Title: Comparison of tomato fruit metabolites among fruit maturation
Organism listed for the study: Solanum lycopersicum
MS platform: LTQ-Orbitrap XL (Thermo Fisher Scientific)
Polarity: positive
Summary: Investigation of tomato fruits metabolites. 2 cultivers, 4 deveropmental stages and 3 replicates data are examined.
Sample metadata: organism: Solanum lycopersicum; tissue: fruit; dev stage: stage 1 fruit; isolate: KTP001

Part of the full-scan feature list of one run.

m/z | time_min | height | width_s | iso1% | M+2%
369.129 | 1.46 | 4.6e4 | 5 | - | -
170.045 | 1.46 | 3.9e4 | 19 | - | -
1488.990 | 1.46 | 3.3e4 | 6 | - | -
524.197 | 1.48 | 9.7e4 | 8 | - | -
363.155 | 1.48 | 8.4e4 | 5 | - | -
577.857 | 1.48 | 7.9e4 | 13 | - | -
577.770 | 1.48 | 7.3e4 | 11 | - | -
577.786 | 1.48 | 7.1e4 | 11 | - | -
287.980 | 1.48 | 7.1e4 | 33 | - | -
577.751 | 1.48 | 5.8e4 | 17 | - | -
198.502 | 1.48 | 5.7e4 | 20 | - | -
603.072 | 1.48 | 3.5e4 | 17 | - | -
206.102 | 1.50 | 2.1e5 | 7 | - | -
577.868 | 1.50 | 7.1e4 | 10 | - | -
282.021 | 1.50 | 4.7e4 | 55 | - | -
313.176 | 1.50 | 3.8e4 | 6 | - | -
229.143 | 1.50 | 3.6e4 | 80 | - | -
171.138 | 1.50 | 3.2e4 | 30 | - | -
307.186 | 1.52 | 8.0e4 | 7 | - | -
578.016 | 1.52 | 5.1e4 | 11 | - | -
362.144 | 1.52 | 4.2e4 | 6 | - | -
475.192 | 1.52 | 4.0e4 | 5 | - | -
577.720 | 1.52 | 3.7e4 | 13 | - | -
577.828 | 1.52 | 3.5e4 | 15 | - | -
457.070 | 1.52 | 3.5e4 | 9 | - | -
276.108 | 1.54 | 1.2e5 | 7 | - | -
577.942 | 1.54 | 5.5e4 | 10 | - | -
332.074 | 1.54 | 5.5e4 | 5 | - | -
472.246 | 1.54 | 4.9e4 | 19 | - | -
327.081 | 1.56 | 8.8e4 | 9 | - | -
139.050 | 1.56 | 6.4e4 | 6 | - | -
156.077 | 1.56 | 3.2e4 | 23 | - | -
327.071 | 1.59 | 7.5e4 | 5 | - | -
166.072 | 1.59 | 5.5e4 | 9 | - | -
206.026 | 1.59 | 4.3e4 | 15 | - | -
577.806 | 1.59 | 3.7e4 | 9 | - | -
175.024 | 1.61 | 1.6e5 | 21 | - | -
328.125 | 1.61 | 7.8e4 | 9 | - | -
111.044 | 1.61 | 5.4e4 | 47 | - | -
237.087 | 1.61 | 3.7e4 | 52 | - | -
